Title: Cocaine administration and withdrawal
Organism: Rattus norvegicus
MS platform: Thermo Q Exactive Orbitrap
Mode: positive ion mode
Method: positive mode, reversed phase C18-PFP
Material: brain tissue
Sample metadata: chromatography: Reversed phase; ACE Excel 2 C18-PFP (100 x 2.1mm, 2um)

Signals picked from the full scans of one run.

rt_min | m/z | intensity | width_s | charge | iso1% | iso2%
3.47 | 382.1 | 7.8e4 | 2 | - | - | -
3.47 | 655.6 | 7.6e4 | 2 | - | - | -
3.47 | 359.2 | 7.4e4 | 4 | - | - | -
3.47 | 579.2 | 6.5e4 | 3 | - | - | -
3.47 | 269.3 | 6.4e4 | 3 | - | - | -
3.47 | 806.5 | 4.2e4 | 3 | - | - | -
3.47 | 746.4 | 4.1e4 | 4 | - | - | -
3.47 | 830.8 | 3.7e4 | 4 | - | - | -
3.47 | 618.2 | 3.5e4 | 1 | - | - | -
3.47 | 743.1 | 3.5e4 | 2 | - | - | -
3.47 | 835.9 | 3.5e4 | 3 | - | - | -
3.47 | 563.2 | 3.4e4 | 3 | - | - | -
3.47 | 747.2 | 3.4e4 | 6 | - | - | -
3.47 | 880.9 | 3.3e4 | 4 | - | - | -
3.47 | 704.6 | 3.2e4 | 4 | - | - | -
3.47 | 137.2 | 3.1e4 | 6 | - | - | -
3.47 | 439.9 | 3.0e4 | 2 | - | - | -
3.47 | 702.2 | 3.0e4 | 4 | - | - | -
3.47 | 683.1 | 3.0e4 | 4 | - | - | -
3.48 | 312.1 | 1.1e5 | 3 | - | - | -
3.48 | 255.2 | 8.9e4 | 2 | - | - | -
3.48 | 152.2 | 8.8e4 | 4 | - | - | -
3.48 | 602.9 | 8.7e4 | 2 | - | - | -
3.48 | 603.8 | 8.3e4 | 2 | - | - | -
3.48 | 607.8 | 7.9e4 | 3 | 1 | 44 | -
3.48 | 758.6 | 6.4e4 | 2 | 1 | 56 | -
3.48 | 241.1 | 5.4e4 | 3 | - | - | -
3.48 | 314.2 | 5.3e4 | 3 | - | - | -
3.48 | 919.3 | 5.2e4 | 2 | - | - | -
3.48 | 795.9 | 5.2e4 | 2 | - | - | -
3.48 | 249.3 | 4.9e4 | 5 | - | - | -
3.48 | 840.9 | 4.6e4 | 3 | 1 | 32 | -
3.48 | 684.1 | 4.5e4 | 4 | - | - | -
3.48 | 721.1 | 4.2e4 | 3 | - | - | -
3.48 | 872.6 | 3.9e4 | 5 | - | - | -
3.48 | 744.6 | 3.7e4 | 3 | 1 | 74 | -
3.48 | 578.1 | 3.5e4 | 3 | - | - | -
3.48 | 643.2 | 3.0e4 | 2 | - | - | -
3.48 | 591.9 | 3.0e4 | 2 | - | - | -
3.49 | 376.4 | 1.0e5 | 4 | - | - | -
3.49 | 202.1 | 7.8e4 | 5 | - | - | -
3.49 | 250.1 | 7.3e4 | 2 | - | - | -
3.49 | 592.9 | 6.8e4 | 2 | - | - | -
3.49 | 444.9 | 6.3e4 | 4 | - | - | -
3.49 | 882.6 | 5.2e4 | 5 | - | - | -
3.49 | 215.1 | 4.8e4 | 3 | - | - | -
3.49 | 657.3 | 4.5e4 | 1 | - | - | -
3.49 | 959.6 | 4.3e4 | 2 | - | - | -
3.49 | 904.2 | 4.3e4 | 3 | - | - | -
3.49 | 297.1 | 4.2e4 | 5 | - | - | -
3.49 | 896.6 | 4.1e4 | 3 | - | - | -
3.49 | 677.1 | 3.7e4 | 1 | - | - | -
3.49 | 776.2 | 3.6e4 | 2 | - | - | -
3.49 | 775.2 | 3.4e4 | 4 | - | - | -
3.49 | 669.5 | 3.2e4 | 3 | - | - | -
3.49 | 742.0 | 3.1e4 | 2 | - | - | -
3.49 | 763.4 | 3.1e4 | 4 | - | - | -
3.49 | 886.7 | 5.5e4 | 3 | - | - | -
3.49 | 117.2 | 5.0e4 | 4 | - | - | -
3.49 | 289.2 | 4.9e4 | 4 | - | - | -
3.49 | 329.4 | 4.8e4 | 4 | - | - | -
3.49 | 750.2 | 3.9e4 | 3 | - | - | -
3.50 | 588.5 | 1.3e5 | 2 | - | - | -
3.50 | 690.7 | 5.5e4 | 3 | - | - | -
3.50 | 884.8 | 4.6e4 | 3 | 1 | 71 | -
3.50 | 882.0 | 3.7e4 | 2 | - | - | -
3.50 | 97.9 | 3.6e4 | 19 | - | - | -
3.51 | 921.0 | 1.3e5 | 2 | 1 | 28 | -
3.51 | 589.2 | 8.8e4 | 2 | - | - | -
3.51 | 691.0 | 6.0e4 | 4 | - | - | -
3.51 | 214.0 | 5.9e4 | 2 | - | - | -
3.51 | 260.1 | 5.7e4 | 3 | - | - | -
3.51 | 350.2 | 4.7e4 | 2 | - | - | -
3.51 | 140.2 | 3.5e4 | 2 | - | - | -
3.51 | 691.6 | 4.1e4 | 3 | 1 | 54 | -
3.51 | 210.0 | 3.9e4 | 8 | - | - | -
3.51 | 860.1 | 3.1e4 | 2 | - | - | -
3.52 | 700.2 | 4.7e4 | 2 | - | - | -
3.52 | 862.5 | 3.2e4 | 2 | - | - | -
3.52 | 860.7 | 3.2e4 | 3 | - | - | -
3.53 | 357.9 | 9.8e4 | 2 | - | - | -
3.53 | 696.4 | 9.1e4 | 2 | - | - | -
3.53 | 218.0 | 8.5e4 | 6 | - | - | -
3.53 | 348.8 | 8.0e4 | 2 | - | - | -
3.53 | 359.6 | 4.1e4 | 3 | - | - | -
3.53 | 822.7 | 4.5e4 | 3 | - | - | -
3.53 | 340.2 | 3.2e4 | 4 | - | - | -
3.54 | 895.8 | 5.6e4 | 2 | - | - | -
3.54 | 980.7 | 3.2e4 | 4 | - | - | -
3.54 | 390.3 | 1.0e5 | 2 | 1 | 35 | -
3.54 | 399.3 | 5.3e4 | 2 | - | - | -
3.54 | 962.8 | 4.3e4 | 5 | - | - | -
3.54 | 416.3 | 4.1e4 | 2 | - | - | -
3.54 | 961.8 | 3.8e4 | 3 | - | - | -
3.55 | 902.7 | 4.7e4 | 2 | - | - | -
3.55 | 208.1 | 4.4e4 | 3 | - | - | -
3.55 | 261.2 | 3.5e4 | 2 | - | - | -
3.56 | 970.8 | 4.7e4 | 4 | - | - | -
3.56 | 945.6 | 3.3e4 | 2 | - | - | -
3.56 | 814.0 | 3.0e4 | 4 | 1 | 46 | -
